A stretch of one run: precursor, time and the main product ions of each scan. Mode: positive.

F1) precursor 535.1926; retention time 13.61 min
mz[467.205] = 100
mz[198.965] = 44
mz[355.080] = 37
mz[311.090] = 22
mz[242.955] = 18
mz[303.328] = 13
mz[62.982] = 13
mz[399.178] = 5
mz[51.911] = 4
mz[264.950] = 3

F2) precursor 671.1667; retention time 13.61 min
mz[467.205] = 100
mz[355.080] = 21
mz[198.965] = 18
mz[311.091] = 13
mz[242.955] = 11
mz[62.982] = 6
mz[303.323] = 5
mz[420.417] = 4
mz[566.114] = 4
mz[399.178] = 4

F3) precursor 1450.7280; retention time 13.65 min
mz[226.952] = 100
mz[430.914] = 41
mz[362.926] = 30
mz[158.964] = 25
mz[498.902] = 14
mz[566.889] = 13
mz[294.938] = 8
mz[634.877] = 7
mz[702.861] = 5
mz[770.853] = 2

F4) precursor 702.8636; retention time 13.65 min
mz[226.952] = 100
mz[90.977] = 70
mz[158.964] = 56
mz[362.926] = 6
mz[294.939] = 3
mz[303.333] = 1

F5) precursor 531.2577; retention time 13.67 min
mz[531.257] = 100
mz[411.308] = 13
mz[142.939] = 10
mz[90.977] = 8
mz[451.301] = 5
mz[59.028] = 4
mz[216.965] = 4
mz[158.964] = 2
mz[427.303] = 2
mz[190.971] = 1

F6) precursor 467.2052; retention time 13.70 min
mz[198.965] = 100
mz[467.205] = 100
mz[355.080] = 80
mz[311.090] = 55
mz[242.955] = 44
mz[62.982] = 35
mz[74.097] = 6
mz[399.178] = 6
mz[303.331] = 5
mz[197.075] = 5

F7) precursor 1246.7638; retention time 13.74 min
mz[226.952] = 100
mz[158.964] = 34
mz[430.914] = 31
mz[362.926] = 29
mz[90.977] = 21
mz[498.901] = 10
mz[294.939] = 6
mz[566.890] = 5
mz[303.325] = 2
mz[634.874] = 2

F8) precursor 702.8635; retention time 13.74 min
mz[226.951] = 100
mz[90.977] = 72
mz[158.964] = 62
mz[362.926] = 6
mz[294.939] = 3

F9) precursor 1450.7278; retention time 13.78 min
mz[226.951] = 100
mz[430.914] = 38
mz[362.926] = 30
mz[158.964] = 30
mz[498.900] = 14
mz[566.888] = 13
mz[634.875] = 7
mz[294.939] = 7
mz[702.861] = 4
mz[906.820] = 2

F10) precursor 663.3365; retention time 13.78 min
mz[663.336] = 100
mz[543.386] = 22
mz[216.814] = 10
mz[142.939] = 2
mz[239.088] = 2
mz[303.320] = 2
mz[90.977] = 1
mz[165.831] = 1
mz[270.138] = 1
mz[423.243] = 1

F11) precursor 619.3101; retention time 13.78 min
mz[619.310] = 100
mz[499.361] = 19
mz[303.327] = 6
mz[142.939] = 2
mz[239.087] = 2
mz[539.354] = 2
mz[151.034] = 2
mz[265.102] = 2
mz[163.850] = 1
mz[195.061] = 1

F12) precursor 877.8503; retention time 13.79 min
mz[226.952] = 100
mz[265.963] = 96
mz[129.988] = 61
mz[158.964] = 61
mz[90.977] = 52
mz[197.975] = 17
mz[401.938] = 14
mz[362.926] = 11
mz[62.982] = 8
mz[469.924] = 6

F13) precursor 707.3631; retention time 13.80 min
mz[707.362] = 100
mz[587.414] = 15
mz[589.843] = 3
mz[121.041] = 2
mz[109.901] = 2
mz[139.172] = 2
mz[122.045] = 2
mz[110.867] = 2
mz[75.898] = 2
mz[100.033] = 2

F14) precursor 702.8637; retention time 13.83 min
mz[226.951] = 100
mz[90.977] = 62
mz[158.964] = 57
mz[362.926] = 6
mz[294.939] = 3
mz[303.322] = 1

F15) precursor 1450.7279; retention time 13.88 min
mz[226.951] = 100
mz[430.914] = 33
mz[362.926] = 30
mz[158.964] = 25
mz[498.901] = 13
mz[566.888] = 13
mz[634.876] = 6
mz[294.939] = 6
mz[702.862] = 4
mz[303.338] = 3

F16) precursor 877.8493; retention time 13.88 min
mz[265.962] = 100
mz[226.951] = 97
mz[129.988] = 94
mz[90.977] = 69
mz[158.964] = 52
mz[197.975] = 30
mz[221.788] = 15
mz[401.937] = 15
mz[362.925] = 13
mz[333.949] = 9

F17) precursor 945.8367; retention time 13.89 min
mz[226.952] = 100
mz[265.962] = 94
mz[129.988] = 64
mz[90.977] = 61
mz[158.964] = 54
mz[401.936] = 17
mz[362.926] = 15
mz[197.975] = 12
mz[333.950] = 12
mz[469.924] = 7

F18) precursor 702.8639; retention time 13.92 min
mz[226.952] = 100
mz[90.977] = 68
mz[158.964] = 61
mz[362.926] = 6
mz[294.939] = 2
mz[303.331] = 2

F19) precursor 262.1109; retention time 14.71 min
mz[239.095] = 100
mz[91.058] = 52
mz[73.047] = 41
mz[221.084] = 15
mz[220.960] = 13
mz[247.207] = 4
mz[155.192] = 4
mz[117.145] = 4
mz[219.876] = 4
mz[113.052] = 3

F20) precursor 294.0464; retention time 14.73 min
mz[269.015] = 100
mz[285.010] = 39
mz[271.031] = 32
mz[221.140] = 10
mz[294.046] = 10
mz[149.024] = 9
mz[239.094] = 7
mz[146.976] = 7
mz[137.083] = 7
mz[150.897] = 6

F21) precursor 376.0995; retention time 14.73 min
mz[269.015] = 100
mz[285.010] = 45
mz[271.030] = 34
mz[218.807] = 31
mz[303.323] = 8
mz[361.380] = 7
mz[98.868] = 6
mz[147.079] = 6
mz[89.064] = 5
mz[214.863] = 5

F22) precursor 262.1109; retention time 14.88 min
mz[239.095] = 100
mz[91.058] = 50
mz[73.047] = 44
mz[221.085] = 12
mz[216.051] = 2
mz[232.065] = 2
mz[203.171] = 2
mz[209.116] = 2
mz[138.887] = 2

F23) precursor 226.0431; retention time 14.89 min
mz[226.042] = 100
mz[120.056] = 9
mz[59.054] = 6

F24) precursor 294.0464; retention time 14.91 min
mz[269.015] = 100
mz[285.010] = 33
mz[271.031] = 27
mz[294.046] = 16
mz[221.140] = 12
mz[268.979] = 7
mz[140.962] = 7
mz[69.039] = 6
mz[283.340] = 6
mz[125.998] = 6

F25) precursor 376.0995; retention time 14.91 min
mz[269.015] = 100
mz[285.010] = 35
mz[271.030] = 23
mz[283.030] = 15
mz[73.047] = 7
mz[181.018] = 6
mz[178.997] = 6
mz[318.124] = 6
mz[70.909] = 6
mz[102.137] = 6

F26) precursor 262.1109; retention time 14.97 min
mz[239.095] = 100
mz[91.058] = 54
mz[73.047] = 41
mz[221.084] = 12
mz[66.040] = 3
mz[114.074] = 2
mz[214.782] = 2
mz[61.932] = 2

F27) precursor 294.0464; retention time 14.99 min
mz[269.015] = 100
mz[285.009] = 53
mz[271.030] = 28
mz[294.047] = 15
mz[266.999] = 10
mz[284.024] = 9
mz[221.140] = 9
mz[166.994] = 7
mz[215.994] = 7
mz[123.885] = 7

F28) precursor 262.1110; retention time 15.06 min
mz[239.095] = 100
mz[73.047] = 54
mz[91.058] = 47
mz[221.085] = 9
mz[116.053] = 3
mz[230.099] = 2
mz[96.108] = 2
mz[244.190] = 2

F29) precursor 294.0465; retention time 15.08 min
mz[269.015] = 100
mz[285.009] = 42
mz[271.030] = 36
mz[294.046] = 24
mz[284.026] = 12
mz[221.140] = 11
mz[270.994] = 8
mz[137.082] = 8
mz[273.917] = 6
mz[266.016] = 6

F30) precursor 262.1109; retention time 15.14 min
mz[239.095] = 100
mz[91.058] = 43
mz[73.047] = 38
mz[221.085] = 8
mz[114.073] = 3
mz[247.206] = 2
mz[52.035] = 2
mz[138.900] = 2
mz[126.129] = 2
mz[126.161] = 2

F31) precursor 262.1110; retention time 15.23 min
mz[239.095] = 100
mz[91.058] = 50
mz[73.047] = 41
mz[221.084] = 10
mz[82.992] = 3
mz[190.216] = 2
mz[190.241] = 2
mz[52.996] = 2
mz[206.222] = 2
mz[69.016] = 2

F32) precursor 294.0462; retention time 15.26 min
mz[269.015] = 100
mz[285.010] = 42
mz[271.030] = 27
mz[294.046] = 21
mz[284.025] = 20
mz[268.979] = 10
mz[221.140] = 9
mz[91.058] = 6
mz[153.958] = 6
mz[99.987] = 5

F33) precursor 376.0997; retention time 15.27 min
mz[269.015] = 100
mz[285.010] = 44
mz[271.030] = 29
mz[285.046] = 14
mz[283.031] = 8
mz[268.979] = 7
mz[348.303] = 7
mz[267.033] = 7
mz[287.026] = 6
mz[91.058] = 6

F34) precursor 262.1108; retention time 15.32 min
mz[239.095] = 100
mz[91.058] = 57
mz[73.047] = 50
mz[221.084] = 6
mz[114.074] = 3
mz[116.053] = 2
mz[98.895] = 2
mz[79.014] = 2
mz[180.078] = 2
mz[72.038] = 2

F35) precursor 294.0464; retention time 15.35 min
mz[269.015] = 100
mz[271.031] = 41
mz[285.010] = 36
mz[284.025] = 29
mz[294.046] = 26
mz[266.015] = 13
mz[225.176] = 11
mz[267.001] = 11
mz[221.139] = 10
mz[287.025] = 10

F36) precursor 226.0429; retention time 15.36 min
mz[226.043] = 100
mz[158.042] = 5
mz[198.906] = 5
mz[85.902] = 5
mz[216.188] = 5
mz[113.028] = 5

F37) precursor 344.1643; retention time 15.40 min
mz[239.095] = 100
mz[73.047] = 37
mz[91.058] = 31
mz[286.009] = 17
mz[221.084] = 15
mz[284.031] = 9
mz[113.046] = 7
mz[66.064] = 7
mz[336.031] = 6

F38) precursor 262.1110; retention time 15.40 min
mz[239.095] = 100
mz[91.058] = 56
mz[73.047] = 52
mz[221.084] = 11
mz[88.022] = 3
mz[232.064] = 2
mz[223.063] = 2
mz[190.131] = 2
mz[136.836] = 2

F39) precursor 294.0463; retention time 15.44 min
mz[269.014] = 100
mz[285.009] = 34
mz[271.030] = 21
mz[294.047] = 20
mz[284.026] = 16
mz[252.983] = 8
mz[266.015] = 8
mz[225.177] = 8
mz[267.000] = 6
mz[221.140] = 6

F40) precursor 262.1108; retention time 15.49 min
mz[239.095] = 100
mz[73.047] = 54
mz[91.058] = 52
mz[221.084] = 10
mz[81.977] = 3

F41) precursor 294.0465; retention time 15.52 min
mz[269.015] = 100
mz[285.010] = 39
mz[271.031] = 35
mz[294.046] = 25
mz[284.026] = 20
mz[268.979] = 11
mz[221.141] = 7
mz[267.000] = 7
mz[179.093] = 6
mz[161.082] = 6

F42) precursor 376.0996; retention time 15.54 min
mz[269.015] = 100
mz[271.030] = 36
mz[285.010] = 31
mz[266.999] = 10
mz[85.088] = 7
mz[237.789] = 6
mz[87.091] = 6
mz[58.038] = 6
mz[109.111] = 6
mz[162.113] = 6

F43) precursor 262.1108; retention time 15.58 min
mz[239.095] = 100
mz[73.047] = 47
mz[91.058] = 45
mz[221.084] = 11
mz[114.074] = 3

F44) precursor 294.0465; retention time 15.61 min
mz[269.015] = 100
mz[271.031] = 37
mz[285.009] = 29
mz[284.026] = 28
mz[217.925] = 25
mz[294.046] = 13
mz[217.912] = 11
mz[266.999] = 9
mz[149.024] = 8
mz[266.015] = 6

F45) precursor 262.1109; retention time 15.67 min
mz[239.095] = 100
mz[91.058] = 53
mz[73.047] = 48
mz[221.084] = 13
mz[114.074] = 3
mz[116.053] = 2
mz[191.888] = 2
mz[198.827] = 2
mz[179.939] = 2
mz[93.037] = 2

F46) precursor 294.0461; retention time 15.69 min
mz[269.015] = 100
mz[285.010] = 37
mz[294.046] = 26
mz[271.031] = 24
mz[284.025] = 21
mz[270.994] = 6
mz[266.014] = 6
mz[189.209] = 6
mz[287.127] = 6
mz[207.184] = 5

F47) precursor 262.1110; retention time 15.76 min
mz[239.095] = 100
mz[91.058] = 51
mz[73.047] = 41
mz[221.085] = 7
mz[223.064] = 3
mz[147.148] = 2

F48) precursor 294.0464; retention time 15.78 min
mz[269.015] = 100
mz[285.009] = 42
mz[271.031] = 24
mz[294.046] = 21
mz[284.025] = 14
mz[266.015] = 12
mz[268.978] = 7
mz[270.994] = 7
mz[91.058] = 7
mz[287.026] = 6

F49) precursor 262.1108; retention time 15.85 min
mz[239.095] = 100
mz[91.058] = 53
mz[73.047] = 47
mz[221.085] = 7
mz[221.220] = 7
mz[161.168] = 3
mz[225.044] = 2
mz[181.935] = 2
mz[134.023] = 2

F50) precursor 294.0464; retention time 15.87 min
mz[269.015] = 100
mz[285.010] = 41
mz[271.031] = 28
mz[294.047] = 21
mz[284.026] = 19
mz[222.131] = 12
mz[149.023] = 10
mz[222.121] = 7
mz[268.978] = 6
mz[137.083] = 6

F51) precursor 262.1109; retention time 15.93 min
mz[239.095] = 100
mz[91.058] = 54
mz[73.047] = 49
mz[221.084] = 11
mz[219.948] = 10
mz[223.064] = 4
mz[247.205] = 3
mz[219.939] = 2
mz[114.073] = 2
mz[153.875] = 2

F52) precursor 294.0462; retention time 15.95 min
mz[269.015] = 100
mz[285.010] = 38
mz[271.030] = 25
mz[294.047] = 17
mz[284.026] = 14
mz[266.015] = 13
mz[222.125] = 10
mz[266.999] = 9
mz[252.984] = 7
mz[222.135] = 7

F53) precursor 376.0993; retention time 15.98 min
mz[269.015] = 100
mz[285.010] = 37
mz[271.031] = 28
mz[283.030] = 8
mz[120.882] = 6
mz[323.226] = 6
mz[190.029] = 6
mz[162.057] = 5
mz[209.808] = 5
mz[70.042] = 5

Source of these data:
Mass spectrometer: Q Exactive HF
Preparation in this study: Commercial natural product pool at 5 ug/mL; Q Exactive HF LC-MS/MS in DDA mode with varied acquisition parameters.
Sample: material: commercial natural products pool; method: DDA, MS2 resolution 30K; dose: 5 ug/mL
Project: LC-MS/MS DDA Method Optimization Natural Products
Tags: Natural compounds, Parameters, DDA
MassIVE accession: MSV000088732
